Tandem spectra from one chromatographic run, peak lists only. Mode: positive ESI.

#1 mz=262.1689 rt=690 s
183.0911;999

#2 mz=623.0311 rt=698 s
125.9904;78,
269.9393;103,
289.9423;127,
291.9415;134,
329.9590;89,
331.9540;217,
351.9605;155,
393.9710;327,
395.9667;92,
413.9765;263,
415.9731;163,
455.9863;232,
475.9932;292,
477.9894;351,
540.0059;794,
541.0091;95,
558.0172;285,
623.0307;999

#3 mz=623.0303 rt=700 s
125.9916;100,
269.9370;145,
289.9432;161,
290.9275;113,
291.9403;119,
331.9545;239,
351.9624;140,
353.9568;117,
393.9718;336,
413.9765;222,
415.9737;211,
455.9896;259,
475.9935;348,
477.9903;460,
540.0063;811,
541.0046;108,
558.0160;304,
623.0305;999

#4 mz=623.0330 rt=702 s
125.9918;108,
269.9374;100,
289.9422;184,
290.9266;102,
311.9501;101,
331.9532;259,
351.9600;171,
353.9545;88,
393.9706;323,
413.9764;221,
415.9731;154,
455.9881;270,
457.9828;111,
475.9923;262,
477.9894;396,
540.0063;728,
558.0164;225,
623.0322;999

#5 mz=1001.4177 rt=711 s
281.0983;33,
1001.4180;999

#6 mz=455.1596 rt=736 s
107.0861;52,
119.0852;47,
455.1589;999

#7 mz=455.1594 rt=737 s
119.0860;50,
455.1596;999

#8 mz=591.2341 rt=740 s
195.0630;89,
213.0733;35,
281.0994;211,
299.1109;54,
367.1361;135,
453.1733;70,
539.2093;47,
588.7263;37,
589.2266;37,
589.7277;37,
591.2319;999

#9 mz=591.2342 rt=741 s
195.0630;111,
213.0720;57,
281.0992;201,
299.1117;56,
367.1364;183,
385.1465;35,
453.1730;104,
471.1838;37,
539.2108;45,
589.2286;46,
591.2321;999

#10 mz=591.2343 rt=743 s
195.0626;76,
281.1006;141,
299.1086;33,
367.1345;92,
385.1458;29,
453.1742;76,
539.2121;41,
588.7246;30,
589.2272;46,
591.2325;999

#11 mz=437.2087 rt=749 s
167.9975;85,
186.0082;81,
195.0124;198,
204.0182;121,
204.9805;154,
217.0527;102,
222.9911;105,
235.0638;111,
251.0772;88,
253.0741;70,
261.0432;312,
279.0534;232,
279.1067;200,
297.0658;245,
298.1319;298,
307.1374;541,
353.1289;77,
437.2073;999

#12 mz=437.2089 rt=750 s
149.0232;94,
177.0011;84,
186.0069;111,
195.0120;208,
204.0177;98,
204.9798;156,
217.0527;117,
222.9914;124,
235.0634;108,
251.0753;84,
261.0429;304,
270.1003;94,
279.0545;246,
279.1060;171,
297.0641;266,
298.1324;268,
307.1369;608,
437.2073;999

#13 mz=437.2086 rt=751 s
149.0231;125,
167.9963;106,
177.0026;154,
186.0074;157,
195.0124;240,
204.0179;127,
204.9803;250,
217.0537;168,
222.9914;167,
235.0646;204,
253.0748;101,
261.0428;451,
279.0544;352,
279.1060;206,
297.0642;297,
298.1321;268,
307.1375;636,
437.2077;999

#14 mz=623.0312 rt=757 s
345.2399;666,
346.2426;106,
393.9713;82,
413.9771;56,
475.9968;65,
477.9894;139,
540.0065;374,
558.0172;108,
623.0322;999

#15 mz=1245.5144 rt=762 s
539.2106;8,
625.2429;9,
711.2847;8,
729.2931;5,
797.3210;7,
969.3956;7,
1245.5121;999

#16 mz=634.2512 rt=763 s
195.0632;78,
213.0736;36,
281.0994;198,
282.1042;31,
299.1103;63,
367.1372;142,
385.1469;32,
453.1707;89,
539.2085;51,
625.2468;39,
631.7446;127,
632.2454;56,
634.2512;999

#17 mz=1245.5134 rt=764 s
539.2085;10,
625.2488;8,
643.2543;6,
711.2806;8,
729.2902;5,
1245.5125;999

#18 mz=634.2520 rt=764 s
155.0697;25,
195.0627;94,
213.0739;37,
281.1004;201,
299.1118;57,
367.1362;153,
368.1388;25,
385.1457;35,
453.1737;96,
454.1773;24,
539.2086;33,
625.2452;28,
631.7459;110,
632.2438;61,
632.7491;33,
634.2502;999

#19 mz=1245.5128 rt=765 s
155.0697;5,
453.1708;9,
539.2125;11,
557.2206;8,
625.2473;13,
643.2534;8,
711.2816;10,
729.2946;7,
797.3223;7,
1245.5118;999

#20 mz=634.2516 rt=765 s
69.0335;20,
195.0623;84,
213.0734;39,
281.0993;187,
282.1036;30,
299.1104;92,
367.1368;151,
368.1421;34,
385.1460;26,
453.1728;96,
539.2103;47,
631.7418;110,
632.2433;69,
634.2512;999

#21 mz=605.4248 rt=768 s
301.1402;194,
302.1451;48,
605.4219;999

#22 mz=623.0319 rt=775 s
269.9365;132,
274.9318;94,
287.9477;96,
289.9432;121,
290.9252;149,
291.9395;94,
311.9483;114,
331.9531;240,
351.9600;173,
393.9708;361,
413.9771;227,
415.9726;237,
455.9861;307,
475.9940;255,
477.9890;401,
540.0062;764,
558.0157;235,
623.0336;999

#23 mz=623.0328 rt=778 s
125.9910;131,
269.9375;171,
287.9466;115,
289.9432;219,
323.2571;144,
325.2340;459,
331.9540;342,
351.9615;211,
393.9707;492,
413.9772;247,
415.9720;202,
455.9885;308,
475.9937;305,
477.9904;462,
540.0068;936,
541.0062;113,
558.0168;305,
623.0303;999

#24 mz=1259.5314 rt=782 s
1259.5287;999

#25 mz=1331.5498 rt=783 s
155.0704;5,
1331.5488;999

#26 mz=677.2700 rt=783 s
155.0698;21,
195.0628;76,
213.0726;51,
281.1000;199,
282.1031;22,
299.1100;76,
367.1371;157,
368.1391;30,
385.1471;46,
453.1726;90,
471.1837;21,
539.2102;64,
625.2485;42,
674.7628;76,
675.2639;70,
675.7606;28,
677.2684;999

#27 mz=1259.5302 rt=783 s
1259.5266;999

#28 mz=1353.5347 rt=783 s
561.1923;22,
647.2314;28,
733.2681;36,
751.2763;34,
819.3043;24,
923.3418;26,
1009.3790;33,
1095.4194;33,
1353.5294;999

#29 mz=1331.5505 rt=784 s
625.2475;5,
797.3223;5,
1331.5477;999

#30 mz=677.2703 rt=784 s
69.0334;33,
155.0690;24,
195.0634;95,
213.0740;28,
281.0986;185,
282.1036;25,
299.1117;67,
367.1359;135,
385.1462;36,
401.1100;24,
453.1734;89,
471.1852;27,
539.2118;41,
625.2460;40,
674.7634;94,
675.2644;60,
677.2690;999

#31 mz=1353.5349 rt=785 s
389.1207;26,
561.1901;25,
647.2258;22,
733.2613;26,
751.2734;32,
837.3091;20,
923.3504;27,
1009.3783;27,
1095.4149;32,
1353.5316;999

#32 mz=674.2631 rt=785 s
69.0336;176,
87.0444;103,
155.0694;130,
195.0626;61,
278.0916;96,
281.0995;181,
297.0641;91,
299.1091;63,
315.0752;113,
321.1093;93,
364.1299;58,
367.1367;129,
383.0999;91,
401.1122;143,
453.1724;77,
469.1376;71,
487.1490;75,
674.2615;999

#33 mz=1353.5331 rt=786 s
475.1555;31,
733.2643;30,
751.2698;28,
1009.3855;35,
1353.5293;999

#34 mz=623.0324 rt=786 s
125.9908;138,
269.9388;131,
289.9433;167,
290.9287;89,
309.9500;89,
331.9534;184,
351.9603;161,
393.9709;416,
395.9653;101,
413.9767;261,
415.9710;168,
455.9893;280,
475.9922;303,
477.9897;373,
540.0052;795,
558.0186;222,
623.0306;999

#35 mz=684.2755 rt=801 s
281.0999;127,
295.1154;69,
299.1117;44,
367.1370;96,
453.1735;48,
681.7715;91,
682.2710;51,
684.2776;999

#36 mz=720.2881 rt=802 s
155.0697;23,
195.0625;35,
213.0729;22,
281.0999;138,
299.1109;73,
367.1360;141,
368.1429;21,
385.1464;49,
453.1727;88,
454.1771;22,
471.1830;21,
539.2111;59,
625.2453;44,
717.2780;27,
717.7798;76,
718.2823;51,
718.7819;26,
720.2870;999

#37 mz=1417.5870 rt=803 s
1417.5867;999,
1417.7988;15

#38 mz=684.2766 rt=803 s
281.1013;138,
295.1169;68,
299.1116;66,
367.1377;78,
453.1714;48,
681.7709;98,
681.9363;82,
682.2730;57,
684.2769;999

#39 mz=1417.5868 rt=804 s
1417.5869;999

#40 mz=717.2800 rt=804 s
69.0333;173,
87.0437;114,
155.0714;203,
278.0912;83,
281.1010;168,
299.1095;80,
315.0747;152,
321.1089;62,
364.1293;67,
367.1360;171,
383.1002;83,
401.1129;164,
407.1447;66,
453.1736;94,
469.1418;103,
539.2117;64,
625.2449;102,
717.2802;999

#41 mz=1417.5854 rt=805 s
1417.5859;999

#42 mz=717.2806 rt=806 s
69.0330;163,
87.0441;88,
155.0699;157,
278.0918;61,
281.0988;145,
297.0631;90,
299.1080;73,
315.0760;67,
367.1373;147,
383.1007;94,
385.1495;57,
401.1123;134,
407.1463;49,
453.1721;94,
469.1358;84,
487.1485;81,
539.2065;48,
717.2798;999

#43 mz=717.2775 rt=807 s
69.0334;215,
87.0442;75,
155.0699;169,
281.1000;218,
315.0752;90,
321.1101;105,
367.1382;135,
401.1124;158,
453.1731;105,
717.2785;999

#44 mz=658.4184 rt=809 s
89.0599;21,
339.2517;95,
340.2527;77,
343.2231;30,
658.4173;999

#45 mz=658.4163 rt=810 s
89.0593;31,
133.0859;35,
339.2511;71,
340.2556;59,
343.2188;44,
658.4174;999

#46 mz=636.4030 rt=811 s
89.0591;26,
321.2417;123,
636.4033;999

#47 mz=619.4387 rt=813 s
301.1423;94,
321.2405;39,
393.9715;41,
475.9940;34,
477.9878;43,
540.0049;75,
619.4376;999

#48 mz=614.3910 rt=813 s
89.0598;62,
133.0857;46,
301.1414;52,
614.3910;999

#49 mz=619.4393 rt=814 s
301.1391;85,
302.1452;41,
331.9487;28,
393.9702;30,
475.9928;35,
477.9853;38,
540.0049;81,
558.0201;29,
619.4375;999

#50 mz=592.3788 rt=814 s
89.0592;41,
592.3777;999

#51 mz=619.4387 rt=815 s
301.1414;106,
393.9688;36,
413.9753;25,
477.9906;34,
540.0070;75,
619.4382;999

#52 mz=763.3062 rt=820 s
155.0705;35,
195.0620;20,
281.0995;70,
299.1099;31,
367.1375;80,
385.1467;37,
453.1730;51,
471.1823;17,
539.2097;37,
625.2451;34,
668.2643;16,
711.2807;20,
760.2975;38,
760.7997;75,
761.3018;37,
761.8026;20,
763.3063;999

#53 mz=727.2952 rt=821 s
281.0981;90,
295.1171;40,
299.1100;28,
367.1380;81,
385.1481;38,
724.7878;59,
725.2890;45,
727.2951;999

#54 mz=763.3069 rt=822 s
69.0333;19,
155.0710;31,
195.0650;20,
281.1002;100,
299.1104;46,
367.1365;103,
368.1416;21,
385.1482;42,
453.1739;68,
471.1833;32,
539.2101;43,
625.2490;36,
711.2863;24,
760.2972;46,
760.7999;90,
761.2991;37,
761.8012;25,
763.3057;999

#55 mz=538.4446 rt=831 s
83.0851;34,
351.3231;337,
352.3274;63,
377.3390;517,
378.3416;117,
417.3705;315,
418.3744;81,
473.4321;42,
491.4427;151,
538.4434;999

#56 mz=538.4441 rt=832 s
83.0855;51,
351.3235;335,
352.3247;99,
377.3391;498,
378.3428;128,
417.3704;387,
418.3745;126,
473.4325;55,
491.4418;189,
492.4481;54,
538.4432;999

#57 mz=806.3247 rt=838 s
69.0326;29,
155.0704;39,
195.0621;17,
281.0991;104,
299.1117;45,
367.1362;117,
368.1396;20,
385.1474;63,
453.1741;66,
454.1765;16,
471.1844;28,
539.2119;38,
625.2480;32,
711.2830;30,
803.3173;47,
803.8199;66,
804.3271;38,
806.3245;999

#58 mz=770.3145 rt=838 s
69.0334;18,
155.0713;25,
281.0995;37,
295.1158;34,
299.1109;35,
367.1370;60,
381.1510;39,
385.1443;32,
471.1808;25,
767.3076;53,
767.8055;74,
768.3095;51,
770.3126;999

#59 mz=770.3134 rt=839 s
155.0700;30,
281.0998;66,
295.1142;35,
299.1110;47,
367.1366;59,
381.1544;26,
385.1468;31,
453.1721;30,
539.2095;24,
767.3064;69,
767.8085;88,
768.3070;44,
770.3137;999

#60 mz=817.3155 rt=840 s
217.0458;43,
281.0994;87,
299.1097;29,
303.0819;120,
367.1403;50,
389.1208;135,
475.1564;58,
561.1937;47,
731.2784;44,
774.2991;76,
814.3127;49,
814.8109;80,
815.3144;59,
815.8096;43,
817.3160;999

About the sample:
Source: Burkholderia cenocepacia
MS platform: impact II
Genotype: hmgA mutant (pyomelanin-producing)
Strain: K56-2
Method: positive mode, impact II
Medium: synthetic CF sputum medium (SCFM2)
Project: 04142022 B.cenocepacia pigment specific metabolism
